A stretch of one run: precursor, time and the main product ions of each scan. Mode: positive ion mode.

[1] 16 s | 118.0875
<peaks>
52.0179 / 543
58.0650 / 9999
67.0301 / 3845
77.0128 / 904
</peaks>

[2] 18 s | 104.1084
<peaks>
50.9937 / 1319
58.0349 / 9999
59.0373 / 802
60.0485 / 1471
63.9671 / 589
74.8875 / 602
</peaks>

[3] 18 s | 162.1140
<peaks>
57.0027 / 1290
58.0344 / 9999
59.0419 / 1505
60.0488 / 626
60.9987 / 1324
107.0353 / 558
120.0400 / 401
</peaks>

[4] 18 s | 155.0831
<peaks>
54.0173 / 2883
55.0369 / 1044
58.0484 / 543
65.0190 / 484
68.0291 / 5947
70.0441 / 928
71.0546 / 861
82.0375 / 401
95.0318 / 4548
96.0385 / 769
98.0645 / 864
109.0428 / 9999
110.0475 / 3134
111.0567 / 2595
</peaks>

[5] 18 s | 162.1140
<peaks>
55.0003 / 767
56.9822 / 1160
57.9176 / 833
58.0180 / 917
58.0481 / 9999
59.0566 / 2141
60.0470 / 424
60.0622 / 1838
61.0099 / 418
62.0134 / 1032
82.0328 / 621
86.0714 / 777
92.0209 / 858
105.0243 / 906
106.0311 / 549
116.0135 / 940
120.0171 / 486
146.0484 / 583
</peaks>

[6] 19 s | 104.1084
<peaks>
51.0088 / 1573
52.0091 / 640
53.0233 / 584
58.0479 / 9999
60.0623 / 1293
65.0188 / 1944
65.9727 / 641
74.8961 / 1061
87.8984 / 454
</peaks>

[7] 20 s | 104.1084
<peaks>
49.9997 / 531
51.0075 / 1940
52.0105 / 605
58.0474 / 9999
59.0527 / 1122
60.0644 / 1701
74.9000 / 573
91.8953 / 456
</peaks>

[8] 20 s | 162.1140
<peaks>
53.0219 / 799
56.0332 / 1001
57.9155 / 1065
58.0477 / 9999
59.0557 / 1379
60.0629 / 2121
61.0103 / 1686
61.0669 / 922
65.0190 / 1001
77.0151 / 1084
79.0303 / 1544
92.0204 / 709
94.0357 / 765
120.0404 / 972
121.0116 / 676
122.0485 / 915
131.0302 / 1097
148.0320 / 931
</peaks>

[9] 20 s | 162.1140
<peaks>
55.9569 / 1013
57.9169 / 1111
58.0477 / 9999
59.0541 / 496
60.0633 / 1617
61.0110 / 1113
61.9943 / 654
77.0185 / 699
78.0075 / 543
80.9489 / 493
84.9324 / 574
105.9386 / 446
134.0197 / 522
145.0054 / 545
148.0272 / 691
</peaks>

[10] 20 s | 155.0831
<peaks>
54.0187 / 1219
54.9985 / 989
55.0406 / 763
56.0318 / 1704
58.0473 / 1393
67.0329 / 1215
68.0290 / 3708
69.0325 / 1766
70.0441 / 766
78.0089 / 693
82.0403 / 1625
94.0218 / 780
95.0307 / 4143
96.0151 / 573
98.0641 / 878
109.0427 / 9999
110.0476 / 1771
111.0574 / 2169
</peaks>

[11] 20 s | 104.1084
<peaks>
49.9997 / 1283
51.0078 / 9584
55.9150 / 641
56.0312 / 910
58.0472 / 9999
59.0546 / 407
60.0625 / 1229
60.9650 / 576
65.0178 / 1221
74.8994 / 1460
77.0187 / 956
78.0194 / 815
81.0083 / 654
87.8992 / 638
</peaks>

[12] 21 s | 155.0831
<peaks>
54.0155 / 701
56.0315 / 1617
57.0420 / 517
67.0361 / 489
67.9206 / 501
68.0284 / 9999
69.0351 / 433
71.0278 / 509
78.9308 / 964
83.0335 / 466
90.8770 / 484
92.8722 / 970
95.0310 / 2795
97.0091 / 412
109.0429 / 6005
110.0486 / 3210
111.0568 / 842
</peaks>

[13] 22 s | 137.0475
<peaks>
52.9975 / 877
53.0234 / 890
55.0121 / 9999
56.0146 / 642
58.9411 / 1677
60.9677 / 5483
64.9939 / 2191
65.0190 / 569
67.0084 / 2132
67.0203 / 638
78.0135 / 534
79.0153 / 731
82.0139 / 1130
91.9974 / 596
92.9970 / 524
94.0117 / 691
94.0354 / 648
110.0030 / 852
</peaks>

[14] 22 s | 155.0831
<peaks>
54.0602 / 2824
55.9587 / 1020
56.0800 / 969
56.9625 / 436
57.9617 / 413
59.9835 / 433
67.0737 / 465
68.0818 / 7568
71.0824 / 1077
76.9647 / 688
92.9453 / 1872
95.1070 / 5800
109.1293 / 9999
110.1362 / 1075
111.1434 / 478
112.1479 / 781
137.1341 / 531
</peaks>

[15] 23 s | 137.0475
<peaks>
51.0193 / 1182
53.0090 / 2110
53.0322 / 998
54.0136 / 1651
54.0293 / 1855
55.0234 / 9999
60.9793 / 7172
65.0055 / 2646
67.0212 / 4423
77.0051 / 1267
78.0250 / 1455
78.9903 / 1153
82.0307 / 3589
85.0641 / 1283
92.0136 / 1427
110.0209 / 1579
119.0200 / 2189
122.0561 / 1050
</peaks>

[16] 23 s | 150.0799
<peaks>
53.0081 / 2754
54.0283 / 1506
55.0228 / 5532
65.0068 / 2259
67.0201 / 1421
69.0354 / 1166
72.9301 / 1506
74.9250 / 1517
77.0312 / 3132
79.0175 / 1434
81.0235 / 4345
82.0307 / 1881
94.0266 / 1529
108.0309 / 9999
108.0697 / 1354
119.0205 / 1473
123.0518 / 1250
135.0137 / 2014
</peaks>

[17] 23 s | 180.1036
<peaks>
53.0341 / 1368
55.0112 / 1235
55.0473 / 1379
56.0420 / 1042
67.0451 / 1160
77.0287 / 1462
79.0449 / 2671
80.0389 / 1335
82.0545 / 2313
89.8781 / 1151
91.0417 / 1133
93.0464 / 1185
106.0531 / 9999
107.0584 / 4121
120.0666 / 5205
121.0738 / 7699
122.0764 / 1706
136.0940 / 1780
</peaks>

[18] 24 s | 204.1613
<peaks>
55.0487 / 5610
56.0498 / 1916
57.0277 / 9999
58.0310 / 1062
58.0578 / 1437
59.0663 / 1592
60.0745 / 2178
70.0547 / 693
71.0050 / 4726
72.0422 / 721
75.0366 / 958
127.0438 / 1188
132.0627 / 1791
146.0789 / 657
151.0852 / 593
160.0914 / 1070
170.0439 / 701
175.0315 / 1055
</peaks>

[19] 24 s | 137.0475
<peaks>
51.0168 / 1341
53.0065 / 587
53.0335 / 1247
55.0225 / 9999
58.9540 / 1581
60.9795 / 2137
65.0060 / 2490
65.0296 / 2693
66.0365 / 655
67.0219 / 2353
69.0261 / 568
78.0241 / 818
82.0327 / 2013
92.0134 / 907
92.0426 / 659
94.0295 / 812
94.0528 / 2005
120.0199 / 630
</peaks>

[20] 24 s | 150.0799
<peaks>
53.0076 / 2925
53.0331 / 1344
54.0164 / 3535
55.0226 / 8193
55.9260 / 1573
65.0054 / 3159
66.0130 / 1764
67.0230 / 1638
69.0388 / 1307
74.9232 / 1861
79.0213 / 1980
81.0221 / 1872
92.0136 / 1629
94.0293 / 2666
108.0317 / 9999
109.0347 / 1499
110.0229 / 1435
135.0145 / 1256
</peaks>

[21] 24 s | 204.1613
<peaks>
55.0419 / 7475
57.0218 / 9999
58.0531 / 1711
60.0692 / 2069
70.9995 / 4536
71.0370 / 911
95.0317 / 993
104.0437 / 643
105.0404 / 1280
107.0599 / 1748
108.0638 / 599
116.0938 / 2179
117.0433 / 1129
119.0599 / 623
130.0540 / 847
132.0662 / 2529
133.0716 / 1173
146.0815 / 1203
</peaks>

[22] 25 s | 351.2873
<peaks>
55.0422 / 1473
56.0393 / 2025
58.0557 / 974
59.0383 / 9999
68.0375 / 848
84.0682 / 9052
86.0847 / 1006
98.0828 / 1238
100.0618 / 1816
102.0791 / 1230
142.1087 / 7060
143.1126 / 1043
160.1185 / 3938
161.1186 / 1059
212.0377 / 731
218.1596 / 1456
252.9960 / 750
276.0921 / 790
</peaks>

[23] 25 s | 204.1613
<peaks>
53.0092 / 1815
55.0240 / 4138
57.0033 / 9999
70.9791 / 2507
85.9475 / 1344
94.0048 / 1329
105.0206 / 1470
106.0299 / 1233
109.0280 / 1391
117.0201 / 2029
118.0265 / 1235
120.0427 / 2303
132.0408 / 6332
134.0540 / 1200
144.0420 / 1612
145.0492 / 1276
146.0569 / 2118
191.0508 / 1431
</peaks>

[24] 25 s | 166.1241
<peaks>
65.0067 / 1361
67.0184 / 783
68.9474 / 1078
70.0317 / 1014
77.0054 / 1056
79.0201 / 1893
90.8685 / 2956
91.0190 / 1204
92.0145 / 3645
93.0219 / 2165
106.0274 / 2912
107.0363 / 9999
108.0422 / 1716
121.0153 / 1977
122.0591 / 2810
136.0376 / 4209
137.0371 / 760
150.0518 / 721
</peaks>

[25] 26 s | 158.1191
<peaks>
51.0200 / 831
55.0370 / 1324
55.0510 / 9999
56.0463 / 8422
57.0660 / 1760
58.0617 / 2257
59.0463 / 1631
77.0196 / 698
84.0747 / 684
88.0704 / 738
104.0450 / 724
105.0016 / 719
117.0580 / 1512
119.0560 / 690
120.0614 / 1166
130.0630 / 2712
133.0882 / 809
144.0388 / 1031
</peaks>

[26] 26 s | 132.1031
<peaks>
51.0198 / 1611
52.0298 / 432
55.9316 / 2145
56.0315 / 567
56.9395 / 1680
58.0620 / 9999
59.0684 / 703
60.0678 / 484
66.0311 / 483
71.9272 / 513
72.9341 / 771
73.0246 / 549
79.0331 / 760
104.0442 / 465
</peaks>

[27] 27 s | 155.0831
<peaks>
53.0346 / 507
54.0311 / 2149
55.0367 / 494
55.0518 / 753
56.0460 / 3491
58.0624 / 495
66.0292 / 748
67.0417 / 598
68.0458 / 9999
77.0358 / 601
82.0615 / 973
92.8955 / 909
94.0504 / 906
95.0584 / 7221
96.0598 / 1307
109.0720 / 9232
110.0784 / 2084
142.0768 / 678
</peaks>

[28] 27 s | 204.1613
<peaks>
57.0304 / 2182
58.0617 / 1307
60.0765 / 5502
71.0462 / 9999
72.0494 / 2505
77.0347 / 1594
78.0132 / 891
84.0802 / 942
86.0556 / 1893
99.0395 / 2019
103.0105 / 1601
107.0620 / 1136
117.0520 / 899
118.0618 / 1761
131.0670 / 1402
132.0788 / 1406
133.0816 / 1003
146.0900 / 1626
</peaks>

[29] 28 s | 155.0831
<peaks>
54.0036 / 554
55.0106 / 607
56.0182 / 528
57.9973 / 729
67.0222 / 405
68.0172 / 4843
69.0215 / 768
69.0359 / 711
70.0298 / 625
78.9192 / 460
82.0335 / 445
94.0179 / 621
95.0258 / 5224
109.0388 / 9999
110.0445 / 2217
</peaks>

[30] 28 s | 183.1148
<peaks>
58.0344 / 469
63.9636 / 1005
67.0212 / 884
68.0164 / 5205
69.0204 / 1057
70.0327 / 1886
71.0425 / 402
72.0463 / 534
84.0440 / 802
91.0175 / 627
95.0241 / 3479
107.0302 / 698
109.0388 / 9999
110.0461 / 6567
111.0454 / 1267
121.0480 / 839
122.0360 / 563
155.0408 / 1048
</peaks>

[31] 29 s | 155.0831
<peaks>
54.0028 / 3833
55.0258 / 3737
56.0179 / 3261
58.0363 / 1169
58.9242 / 1333
63.9866 / 1247
68.0169 / 6244
69.0197 / 1012
70.0318 / 1379
80.0173 / 1144
82.0328 / 1448
83.0326 / 1565
90.8704 / 1326
95.0248 / 7582
100.9968 / 1016
109.0395 / 9999
110.0464 / 1115
111.0532 / 1114
</peaks>

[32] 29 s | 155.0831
<peaks>
53.0073 / 1731
55.9028 / 1355
56.0205 / 1559
58.0350 / 1910
59.0391 / 928
60.9547 / 1136
67.0097 / 925
68.0171 / 9999
69.0120 / 1750
69.0252 / 1276
76.8932 / 936
81.0095 / 1322
81.0244 / 1598
84.0435 / 1146
94.0124 / 1082
95.0249 / 5776
109.0387 / 9218
110.0456 / 1362
</peaks>

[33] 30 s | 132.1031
<peaks>
55.9046 / 1598
56.9124 / 1056
56.9361 / 420
58.0353 / 9999
59.0414 / 584
65.0063 / 835
72.9038 / 1557
77.0065 / 790
89.0035 / 647
93.0221 / 499
</peaks>

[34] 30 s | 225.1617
<peaks>
54.0816 / 842
79.1081 / 969
82.0666 / 1133
82.1188 / 9179
83.1114 / 895
93.1128 / 980
94.1198 / 1377
97.1330 / 1415
100.1328 / 971
109.1257 / 1151
111.1485 / 5478
122.1605 / 1722
125.1662 / 9999
137.1396 / 938
138.1494 / 2900
152.1851 / 861
164.1709 / 1065
166.1835 / 1116
</peaks>

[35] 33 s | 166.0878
<peaks>
61.0082 / 559
65.0383 / 3881
66.0386 / 742
79.0178 / 480
79.0519 / 2002
80.0480 / 494
81.0556 / 450
90.9025 / 745
92.0493 / 9999
93.0527 / 555
94.0633 / 411
98.0572 / 561
106.0637 / 3562
107.0718 / 8822
108.0742 / 1610
120.0793 / 1077
138.0538 / 409
148.0720 / 669
</peaks>

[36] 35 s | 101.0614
<peaks>
51.0223 / 9999
55.0151 / 571
55.0538 / 2798
77.0359 / 2856
</peaks>

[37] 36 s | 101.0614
<peaks>
50.0149 / 1712
51.0242 / 9999
52.0266 / 527
53.0396 / 456
55.0571 / 485
55.9359 / 571
77.0402 / 2383
</peaks>

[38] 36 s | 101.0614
<peaks>
50.0152 / 1103
51.0234 / 9999
52.0302 / 440
74.0161 / 626
75.0224 / 479
77.0399 / 1864
78.0448 / 490
</peaks>

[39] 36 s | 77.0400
<peaks>
50.0162 / 8110
51.0243 / 9999
52.0278 / 657
62.9906 / 1049
63.9991 / 654
73.0080 / 468
77.0367 / 695
</peaks>

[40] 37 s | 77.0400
<peaks>
50.0160 / 7831
51.0232 / 9999
52.0280 / 1135
53.0383 / 1138
62.9893 / 881
63.0228 / 561
63.9973 / 1736
77.0384 / 554
</peaks>

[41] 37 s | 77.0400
<peaks>
50.0151 / 8544
51.0236 / 9999
52.0265 / 919
53.0367 / 759
62.9889 / 823
74.0124 / 1088
</peaks>

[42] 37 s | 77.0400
<peaks>
50.0153 / 9999
51.0227 / 6586
52.0269 / 737
63.9989 / 904
74.0146 / 1024
75.0182 / 898
77.0382 / 1226
</peaks>

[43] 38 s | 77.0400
<peaks>
50.0147 / 5898
51.0231 / 9999
52.0179 / 644
54.0417 / 456
62.0137 / 432
62.9909 / 1449
63.9997 / 1743
73.0054 / 526
</peaks>

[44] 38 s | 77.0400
<peaks>
50.0139 / 4831
51.0227 / 9999
54.0420 / 943
61.0096 / 854
62.9890 / 2693
63.9968 / 3061
64.9977 / 667
65.9958 / 936
77.0378 / 429
</peaks>

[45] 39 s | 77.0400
<peaks>
50.0146 / 2329
51.0231 / 7387
53.0377 / 1308
62.9896 / 4665
63.0249 / 529
63.9978 / 9999
75.0097 / 1144
</peaks>

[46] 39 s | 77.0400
<peaks>
50.0136 / 4245
51.0212 / 6171
52.0246 / 458
62.9881 / 5292
63.9966 / 9999
64.9929 / 447
74.0150 / 1343
</peaks>

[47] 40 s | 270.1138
<peaks>
55.0488 / 4536
91.0489 / 5400
103.0490 / 5449
107.0433 / 4619
131.0672 / 3696
132.0387 / 6640
156.0755 / 3379
158.0631 / 4729
178.0719 / 6747
181.0808 / 3996
182.0602 / 4943
183.0667 / 4338
184.0699 / 3300
196.0662 / 5073
208.0662 / 3423
209.0765 / 9999
222.0837 / 3396
226.1133 / 3908
</peaks>

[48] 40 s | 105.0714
<peaks>
50.0107 / 1589
51.0188 / 9999
53.0344 / 1102
77.0344 / 3274
</peaks>

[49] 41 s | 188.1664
<peaks>
53.0369 / 2289
55.0525 / 9999
59.0466 / 1410
59.0685 / 761
60.0773 / 532
67.0524 / 1127
69.0312 / 715
73.0545 / 550
77.0356 / 641
81.0664 / 715
83.0463 / 1047
85.0246 / 1373
91.0516 / 1255
100.0738 / 597
108.0665 / 929
134.0866 / 541
135.0876 / 1293
149.1049 / 1053
</peaks>

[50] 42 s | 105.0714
<peaks>
50.0156 / 1266
51.0230 / 9999
52.0276 / 609
77.0382 / 2102
</peaks>

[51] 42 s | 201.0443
<peaks>
55.0196 / 826
55.9358 / 758
58.0677 / 1038
61.0109 / 693
65.0380 / 694
67.0030 / 1461
68.0523 / 820
79.0053 / 3286
80.0116 / 909
93.0204 / 9999
94.0213 / 2815
95.0149 / 1797
95.0234 / 1135
96.0201 / 723
100.9941 / 973
102.0961 / 1044
111.0294 / 1100
134.0568 / 801
</peaks>

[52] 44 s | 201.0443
<peaks>
53.9310 / 726
63.0009 / 710
67.9957 / 712
70.9498 / 688
71.0548 / 624
78.9949 / 1846
80.9925 / 1190
87.9591 / 658
87.9735 / 857
91.0455 / 1135
93.0108 / 9999
95.0081 / 2868
95.0276 / 1045
102.9908 / 1027
105.0241 / 621
112.0201 / 780
123.0197 / 824
131.0312 / 529
</peaks>

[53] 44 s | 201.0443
<peaks>
55.0516 / 2522
69.0294 / 1399
78.9986 / 2207
80.0022 / 1216
80.9959 / 896
81.0126 / 1099
91.0512 / 759
93.0142 / 9999
94.0159 / 870
94.0367 / 917
95.0123 / 1656
100.9851 / 1118
105.0618 / 795
107.0465 / 815
119.0293 / 959
130.0558 / 802
134.0575 / 858
163.0949 / 842
</peaks>

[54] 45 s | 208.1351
<peaks>
106.0282 / 1639
107.0346 / 688
120.0429 / 1932
121.0512 / 9999
122.0553 / 445
180.0586 / 435
</peaks>

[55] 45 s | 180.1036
<peaks>
77.0042 / 976
79.0201 / 1649
91.0064 / 670
106.0281 / 9296
107.0326 / 1410
120.0436 / 5742
121.0505 / 9999
</peaks>

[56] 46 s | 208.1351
<peaks>
77.0057 / 520
106.0275 / 1793
107.0342 / 987
120.0433 / 1487
121.0507 / 9999
122.0523 / 1391
180.0623 / 549
</peaks>

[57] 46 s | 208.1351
<peaks>
106.0288 / 1317
120.0434 / 1604
121.0510 / 9999
122.0548 / 856
134.0549 / 590
</peaks>

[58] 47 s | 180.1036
<peaks>
65.0098 / 716
66.0001 / 628
77.0067 / 1401
79.0195 / 3606
80.0228 / 413
81.0312 / 1365
93.0308 / 1000
94.0289 / 2135
106.0288 / 5595
115.0144 / 450
119.0324 / 677
120.0433 / 8422
121.0503 / 9999
122.0535 / 1064
134.0573 / 1525
</peaks>

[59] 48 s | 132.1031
<peaks>
55.9043 / 2512
56.0208 / 426
56.9106 / 2073
58.0346 / 9999
59.0362 / 550
61.9872 / 611
63.9673 / 1189
65.0077 / 725
72.9044 / 1144
77.0060 / 923
79.9922 / 763
89.0037 / 1153
</peaks>

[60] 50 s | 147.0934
<peaks>
51.0219 / 996
58.0622 / 1251
65.0362 / 512
77.0371 / 4299
78.0359 / 736
87.9806 / 725
92.0488 / 945
93.0691 / 400
104.0450 / 1108
105.0535 / 529
117.0523 / 424
118.0642 / 553
119.0616 / 503
120.0759 / 447
131.0586 / 9999
132.0664 / 1163
145.0787 / 410
147.0959 / 652
</peaks>

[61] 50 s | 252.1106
<peaks>
79.0283 / 899
82.0378 / 474
83.0572 / 621
93.0053 / 584
107.0342 / 881
108.0536 / 623
110.0328 / 2019
133.0454 / 611
134.0340 / 3188
135.0286 / 9999
136.0461 / 1369
151.0455 / 812
161.0450 / 2479
162.0463 / 777
167.1095 / 655
176.0587 / 624
178.0704 / 4333
225.0639 / 467
</peaks>

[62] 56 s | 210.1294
<peaks>
75.0179 / 819
77.0376 / 1244
78.0396 / 1276
82.0638 / 1233
84.0818 / 1175
115.0529 / 1222
120.9718 / 749
141.0695 / 9999
151.0488 / 715
155.0658 / 1022
167.0724 / 2108
168.0805 / 4357
169.0870 / 7929
170.0867 / 2790
193.0832 / 1016
194.0961 / 3889
195.0930 / 880
210.1284 / 2226
</peaks>

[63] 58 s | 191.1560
<peaks>
55.0346 / 1427
68.0291 / 842
69.0364 / 828
70.0538 / 528
79.0326 / 680
80.0264 / 643
95.0363 / 696
107.0359 / 507
108.0526 / 1283
109.0518 / 2571
121.0515 / 2154
122.0585 / 744
135.0665 / 1372
136.0739 / 627
148.0745 / 802
149.0825 / 9999
150.0882 / 2383
161.0835 / 911
</peaks>

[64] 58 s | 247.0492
<peaks>
55.0340 / 2971
68.9976 / 1429
70.9943 / 1474
72.0602 / 1409
82.0402 / 1963
94.0417 / 3235
94.9751 / 1210
102.9829 / 9999
103.9816 / 2237
104.9816 / 3418
105.9790 / 1660
118.9754 / 1516
120.0571 / 1211
123.0159 / 1911
129.9988 / 1316
135.0438 / 1662
138.0326 / 2344
177.0736 / 1449
</peaks>

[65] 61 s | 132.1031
<peaks>
51.0208 / 972
55.9319 / 1063
56.9379 / 565
58.0633 / 9999
59.0676 / 442
61.0076 / 430
63.9938 / 405
65.0365 / 453
77.0367 / 1333
78.0329 / 434
80.0458 / 706
91.0513 / 407
92.0471 / 527
103.0495 / 451
116.0474 / 601
</peaks>

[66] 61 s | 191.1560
<peaks>
55.0509 / 9057
67.0476 / 5253
79.0510 / 4082
81.0401 / 1852
81.0648 / 5649
83.0635 / 2944
91.0521 / 1904
92.0545 / 1701
108.0768 / 3398
121.0721 / 3581
122.0891 / 1725
134.0756 / 2059
136.1056 / 1782
137.1003 / 3581
148.1075 / 3232
149.1018 / 9999
150.1088 / 3034
150.1214 / 2173
</peaks>

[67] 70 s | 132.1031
<peaks>
55.9335 / 936
56.9412 / 895
57.9323 / 699
58.0647 / 9999
59.0737 / 1056
60.0821 / 451
65.0380 / 518
72.9355 / 1041
77.0398 / 1534
90.0424 / 449
93.0598 / 442
118.0652 / 427
119.0334 / 447
</peaks>

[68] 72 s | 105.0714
<peaks>
50.0142 / 1110
51.0226 / 9999
52.0307 / 967
65.0401 / 584
67.0400 / 638
77.0389 / 2434
</peaks>

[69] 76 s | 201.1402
<peaks>
83.0120 / 760
117.0071 / 1393
118.0182 / 1111
126.9810 / 804
144.0174 / 875
144.0279 / 843
145.0255 / 4326
157.0244 / 1227
158.0326 / 3413
159.0405 / 9999
160.0469 / 4170
170.0322 / 1440
171.0410 / 3159
172.0479 / 1461
173.0561 / 970
185.0560 / 5908
186.0616 / 1326
199.0678 / 1393
</peaks>

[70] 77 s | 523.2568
<peaks>
70.0634 / 9999
71.0659 / 574
98.0574 / 765
126.0536 / 447
136.0736 / 3093
263.1371 / 1290
</peaks>

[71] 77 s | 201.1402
<peaks>
70.0211 / 973
117.0103 / 970
126.9809 / 1041
132.0309 / 1200
144.0291 / 1988
145.0254 / 1461
155.0110 / 1133
156.0141 / 1189
157.0231 / 1265
158.0291 / 3425
159.0378 / 9999
160.0480 / 3903
171.0377 / 2820
172.0611 / 1003
173.0539 / 1987
185.0535 / 5922
186.0623 / 3278
199.0691 / 2634
</peaks>

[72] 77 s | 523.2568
<peaks>
70.0218 / 9999
71.0249 / 682
98.0128 / 853
126.0049 / 518
136.0244 / 3000
263.0833 / 1687
264.0845 / 709
360.1367 / 460
</peaks>

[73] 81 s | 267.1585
<peaks>
54.9784 / 4526
70.0226 / 4348
72.8966 / 4621
84.0379 / 3620
92.0044 / 5502
120.0334 / 9999
124.9672 / 6650
129.0113 / 9218
140.0184 / 4511
143.0052 / 3437
147.0426 / 4397
188.0511 / 2915
200.0530 / 4123
224.0416 / 3567
225.0131 / 2920
238.0499 / 4655
251.0667 / 3532
255.1102 / 3620
</peaks>

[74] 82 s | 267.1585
<peaks>
55.0532 / 7826
57.0671 / 3755
69.0283 / 6201
73.0608 / 7074
91.0497 / 3093
105.0528 / 4528
107.0952 / 9999
125.0656 / 4851
136.1092 / 2905
163.0517 / 3542
173.0911 / 4426
184.2104 / 2656
186.0264 / 2990
207.0872 / 2710
223.0952 / 3278
237.0953 / 3154
252.1355 / 3791
265.1247 / 3247
</peaks>

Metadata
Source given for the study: Marine sponges, algae and tunicates
Study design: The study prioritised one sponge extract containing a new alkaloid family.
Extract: n-BuOH partition of EtOH extract
Method: UPLC-QTOF MS/MS, Agilent 6545
Material: marine sponge n-BuOH extract
Project: Marine Specimens Lab
